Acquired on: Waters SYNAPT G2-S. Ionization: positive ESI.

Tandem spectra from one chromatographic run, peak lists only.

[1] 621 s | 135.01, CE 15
118.00,100; 56.13,68; 108.11,64; 78.98,60; 83.73,60

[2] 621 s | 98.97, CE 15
79.47,100; 81.63,84; 89.51,80; 50.92,78; 93.85,69
63.67,60; 96.50,58; 86.17,52; 52.32,52; 84.54,45
81.85,44; 92.99,44; 98.97,42; 56.27,40; 88.94,40
90.69,40; 77.85,36; 73.52,31; 68.68,29; 92.19,29

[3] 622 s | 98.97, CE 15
88.89,100

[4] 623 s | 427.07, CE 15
367.27,100; 79.05,76; 277.91,71; 229.93,65; 255.93,63
219.08,58; 222.63,57; 54.01,53; 146.63,52; 350.58,52
427.30,52; 208.99,49; 97.30,48; 61.44,47; 163.84,46
174.13,46; 213.11,46; 183.87,45; 53.62,44; 355.72,44
173.02,43; 321.00,43; 130.13,42; 417.84,42; 305.74,40
138.24,39; 189.49,39; 317.01,39; 73.49,38; 408.80,37
200.99,36; 242.09,36; 392.05,36; 110.74,35; 354.98,35
198.92,33

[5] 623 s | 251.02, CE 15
156.96,100; 202.08,87; 117.00,85; 201.88,85; 162.98,75
121.15,66; 134.59,55; 154.88,53; 112.84,49; 93.31,45
160.16,45; 168.80,43; 191.07,41; 108.15,38; 138.95,36
202.93,36; 91.60,34; 154.98,34

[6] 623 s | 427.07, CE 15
235.05,100; 196.92,86; 228.08,78; 279.32,75; 392.05,74
218.94,74; 391.05,71; 238.11,65; 304.70,62; 324.19,53
173.17,51; 158.98,48; 391.33,48; 260.99,47; 254.94,47
387.89,47; 178.89,45; 358.95,45; 342.57,44; 319.00,42
351.89,42; 205.03,41; 336.43,41; 139.98,39; 273.59,39
361.50,39; 100.08,36; 151.01,36; 278.89,36; 238.45,33
200.93,32; 427.30,32; 243.86,30; 298.94,30; 334.91,30
140.97,29

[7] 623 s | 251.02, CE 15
171.24,100; 138.95,82; 216.88,63; 125.07,61; 79.56,53
194.98,53; 202.10,53; 81.07,51; 139.13,40; 112.92,37
221.08,37; 182.06,31; 209.90,29

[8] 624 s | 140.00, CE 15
123.82,100; 101.84,66; 119.58,66; 65.57,65; 109.49,62
105.87,58; 50.63,56; 57.04,54; 136.27,52; 107.31,48
63.96,39; 56.07,38; 86.94,37; 84.87,37; 111.43,37
87.34,35; 69.79,34; 111.32,34; 132.46,31; 85.03,29
59.28,28; 66.01,27; 66.32,27; 114.38,27; 56.02,24

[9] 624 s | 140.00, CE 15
93.96,100; 123.05,85; 102.81,44

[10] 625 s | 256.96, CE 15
82.93,100; 97.68,78; 211.31,69; 113.72,59; 137.22,58
168.32,58; 132.20,53; 192.54,51; 64.92,47; 53.85,46
64.76,46; 108.45,46; 96.38,45; 162.90,45; 174.94,45
232.31,45; 93.51,45; 86.53,43; 119.44,43; 143.77,43
77.99,40; 195.22,38; 200.86,36; 132.01,35; 200.00,34
70.06,29; 121.04,28; 139.95,28; 141.95,28; 68.97,27
56.04,26; 141.96,26; 101.86,24; 74.05,23; 171.09,23
202.09,22

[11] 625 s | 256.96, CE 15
219.91,100; 158.93,94; 135.69,82; 217.12,68; 99.98,66
229.69,66; 241.49,66; 214.81,62; 138.95,44; 197.94,44
144.77,42; 158.96,40; 186.09,40; 248.68,40; 158.01,36
98.97,34; 200.07,32; 61.99,28; 143.47,28

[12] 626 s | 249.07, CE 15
90.14,100; 131.21,98; 56.34,90; 86.08,87; 243.80,85
240.61,84; 207.08,79; 117.35,75; 234.18,73; 129.75,69
115.00,67; 55.97,61; 99.09,57; 191.03,57; 244.17,55
231.67,54; 124.70,51; 57.82,49; 157.88,48; 158.68,48
70.16,46; 84.21,43; 58.21,42; 110.07,39; 186.32,39
100.50,37; 129.04,37; 90.02,37; 162.35,36; 249.07,34
180.07,31; 106.88,24; 227.08,24; 92.88,22; 129.12,22
156.96,22

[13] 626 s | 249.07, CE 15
119.78,100; 130.02,82; 201.70,82; 174.86,51; 113.00,47
149.10,42; 249.07,36; 122.95,29; 55.83,27; 228.24,25

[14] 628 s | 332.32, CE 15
240.26,100; 332.32,88; 219.01,37; 91.05,29; 138.95,29
156.96,22; 162.98,18; 201.00,17; 261.06,14; 194.97,14
262.06,14; 241.27,13; 122.95,13; 158.98,10; 242.27,9
238.02,8; 165.97,7; 197.13,7; 272.51,7; 146.96,7
92.01,7; 120.94,6; 281.15,6; 201.45,5; 105.07,5
301.67,5; 164.96,5; 190.98,5; 178.98,5; 176.96,4
277.45,4; 164.97,4; 241.71,4; 207.97,4; 67.39,3
157.13,3

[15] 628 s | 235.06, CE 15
138.95,100; 235.05,56; 159.04,41; 124.95,35; 79.05,27
55.04,25; 146.08,25; 156.96,23; 120.29,21; 152.15,21
106.08,20; 170.33,17; 166.57,13; 214.35,13; 215.64,13
138.94,13

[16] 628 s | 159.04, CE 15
117.00,100; 63.81,57; 111.03,45; 159.04,37; 103.02,32
142.03,31; 132.02,27; 132.05,26; 86.99,24; 113.00,23
78.99,21; 82.07,21; 140.12,20; 118.00,19

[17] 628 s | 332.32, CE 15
332.32,100; 240.26,49; 138.95,31; 140.97,23; 91.05,23
219.01,23; 261.05,21; 122.95,15; 201.00,14; 240.26,13
91.06,12; 156.96,11; 194.97,10; 164.96,10; 159.04,9
241.27,8; 162.98,8; 284.24,8; 117.00,7; 215.00,7
158.97,7; 229.95,6; 191.98,5; 200.99,5; 178.98,5
146.96,5; 251.02,5; 286.90,5; 91.06,5; 136.11,4
160.97,4; 201.97,4; 120.98,4; 266.47,4; 117.23,4
125.11,4

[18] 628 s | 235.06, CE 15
138.95,100; 56.21,33; 64.47,33; 103.02,32; 117.98,31
194.99,25; 183.99,24; 207.06,21; 166.94,20; 146.95,19
110.37,14; 122.95,14

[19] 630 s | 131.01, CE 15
104.93,100; 96.50,75; 106.90,72; 116.99,67; 94.08,60
77.32,57; 90.11,53; 71.24,48; 74.96,48; 96.79,48
82.90,48; 78.47,47; 78.73,47; 55.78,46; 125.28,45
59.06,43; 108.14,38; 111.65,37; 119.02,33; 87.45,33
59.09,32; 101.84,32; 83.81,30; 118.94,30; 121.59,30
93.25,28; 109.02,27; 106.84,25; 106.95,25; 109.92,25
121.28,25

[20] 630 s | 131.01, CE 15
73.32,100; 62.29,40; 78.98,33; 119.33,29; 103.02,26

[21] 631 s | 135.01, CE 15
103.47,100; 56.17,88; 101.66,82; 73.34,76; 67.07,68
53.21,61; 55.02,60; 122.24,58; 116.24,55; 120.03,54
76.58,52; 96.73,51; 59.77,51; 128.43,48; 107.55,43
65.12,41; 101.77,36; 122.97,36; 74.09,33; 105.81,33
85.22,31; 126.02,30; 66.07,28; 75.99,28; 132.94,24

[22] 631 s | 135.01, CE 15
78.98,100; 89.56,80; 106.47,66; 106.87,57; 107.20,53

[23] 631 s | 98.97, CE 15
95.35,100; 84.88,65; 80.76,60; 77.23,58; 71.50,51
90.47,46; 61.67,41; 75.97,38; 81.17,37; 95.73,35
83.48,33; 93.84,33; 67.13,32; 63.74,32; 64.00,25
92.33,25; 53.60,23

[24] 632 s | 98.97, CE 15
96.84,100; 54.14,56; 68.48,52

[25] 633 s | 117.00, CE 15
100.04,100; 99.23,76; 87.75,61; 63.23,58; 91.26,56
102.71,49; 97.48,44; 108.40,39; 85.28,34; 91.34,34
66.66,32; 88.16,32; 62.38,32; 95.03,31; 88.74,30
96.51,24; 74.33,23; 93.05,23; 74.28,22; 63.02,19
74.98,16; 104.95,16; 52.96,15; 78.05,15

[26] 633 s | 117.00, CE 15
115.06,100; 94.70,71; 79.29,68; 117.00,66; 73.08,56
104.84,54

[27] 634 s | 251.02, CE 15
115.36,100; 72.74,86; 109.83,83; 128.61,67; 221.36,67
135.96,64; 116.29,62; 136.03,58; 159.82,57; 235.06,43
63.75,42; 58.08,41; 63.34,41; 172.94,41; 89.45,37
220.51,37; 60.59,36; 147.35,36; 197.75,36; 201.18,36
225.32,36; 161.91,35; 164.12,35; 76.24,34; 104.43,34
101.01,33; 193.09,31; 238.75,31; 238.84,31; 135.87,29
141.00,29; 150.10,27; 63.89,26; 130.94,26; 171.00,24
95.06,22

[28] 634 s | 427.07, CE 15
427.30,100; 52.85,71; 391.05,70; 94.80,64; 255.58,60
299.55,60; 392.05,56; 293.81,47; 266.96,46; 282.40,45
143.37,44; 367.23,44; 155.47,43; 100.95,42; 278.88,42
175.20,40; 227.14,39; 427.29,38; 389.58,32; 411.10,31
100.08,30; 318.36,30; 309.56,28; 242.49,27; 104.76,27
66.21,26; 202.08,26; 336.16,25; 407.54,25; 409.05,25
251.02,24; 346.69,24; 372.16,24; 87.09,23; 331.30,23
60.99,21

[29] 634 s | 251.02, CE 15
109.99,100; 149.59,89; 138.95,58; 251.14,58; 87.03,53
148.97,47; 192.26,47; 122.95,33; 134.09,33

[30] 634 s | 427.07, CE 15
388.93,100; 130.13,64; 366.62,64; 203.08,63; 253.97,59
201.10,52; 237.85,48; 298.18,46; 352.10,46; 158.98,43
87.09,40; 184.95,37; 200.93,37; 339.87,37; 427.30,37
100.93,36; 279.28,36; 321.99,36; 241.15,36; 268.21,33
288.18,30; 226.96,28; 237.98,28; 267.11,28; 121.07,27
308.24,27; 421.34,27; 245.85,26; 115.96,25; 219.94,25
82.00,23; 113.10,23; 151.01,23; 167.70,23; 303.81,23
162.97,22

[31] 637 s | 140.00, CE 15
133.80,100; 50.99,99; 122.87,83; 120.45,76; 125.86,72
61.23,62; 63.97,58; 74.87,56; 83.86,53; 119.40,52
92.51,49; 82.10,48; 58.81,45; 92.66,44; 71.91,40
138.29,33; 68.39,30; 83.90,30; 88.27,29; 53.10,25
71.51,24; 50.16,23; 95.24,23; 73.97,22; 97.07,19
107.87,18; 111.98,18; 117.02,17

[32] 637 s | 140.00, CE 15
63.62,100; 73.40,65

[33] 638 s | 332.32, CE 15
332.32,100; 240.26,74; 138.95,26; 91.05,18; 261.06,12
162.98,10; 330.62,9; 156.96,9; 164.96,9; 261.05,8
262.06,8; 266.09,7; 84.45,7; 176.96,7; 158.97,6
144.97,5; 113.90,5; 153.14,5; 146.95,5; 269.13,5
317.09,4; 117.00,4; 124.63,4; 219.01,4; 317.72,4
91.06,4; 157.96,4; 202.98,4; 65.04,4; 81.07,4
137.54,4; 234.00,4; 216.73,3; 253.99,3; 205.03,3
225.37,3

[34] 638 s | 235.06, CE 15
138.95,100; 235.05,61; 77.00,48; 156.96,42; 148.97,35
140.95,27; 139.16,24; 159.04,22; 190.98,19; 104.94,18
117.00,18; 164.10,16; 202.12,16

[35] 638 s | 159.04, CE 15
85.01,100; 131.01,94; 129.03,91; 159.04,82; 95.06,62
113.00,62; 86.99,58; 141.03,53; 116.99,47; 87.57,41
86.99,39

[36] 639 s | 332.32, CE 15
332.32,100; 240.27,85; 261.05,30; 91.05,28; 219.01,22
240.26,21; 241.27,19; 138.95,19; 162.99,18; 201.00,15
156.96,13; 146.95,10; 122.95,10; 164.97,9; 194.97,8
158.98,7; 182.99,7; 233.01,6; 204.32,5; 134.94,5
262.06,5; 131.01,5; 178.98,5; 212.09,5; 138.94,5
215.01,5; 180.95,4; 131.25,4; 159.04,4; 242.13,4
322.67,4; 165.97,4; 219.47,4; 104.94,4; 261.04,4
324.06,4

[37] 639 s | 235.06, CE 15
138.95,100; 56.05,97; 135.00,77; 156.96,77; 157.96,64
201.00,59; 97.01,56; 164.96,56; 120.94,54; 51.60,49
141.96,41; 146.95,38

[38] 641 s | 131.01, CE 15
122.71,100; 72.69,75; 110.40,61; 125.43,59; 70.73,52
120.44,49; 70.48,48; 107.65,47; 74.81,41; 92.98,39
116.06,39; 85.84,35; 57.63,34; 53.90,33; 51.61,30
125.23,30; 53.13,25; 104.73,24; 105.00,24; 78.98,24
113.17,23; 87.90,22; 62.99,19; 75.10,18

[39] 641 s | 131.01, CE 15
85.75,100; 69.89,97; 68.39,94; 89.08,85; 55.03,59
56.87,58; 114.01,55; 64.79,54

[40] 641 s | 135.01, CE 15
67.40,100; 119.44,82; 122.05,71; 132.76,71; 75.49,70
66.80,65; 53.50,63; 69.58,60; 75.50,56; 80.80,40
116.90,40; 53.19,39; 55.79,39; 70.43,39; 108.32,37
123.68,36; 77.18,35; 66.76,35; 135.01,31; 57.00,21
105.00,21
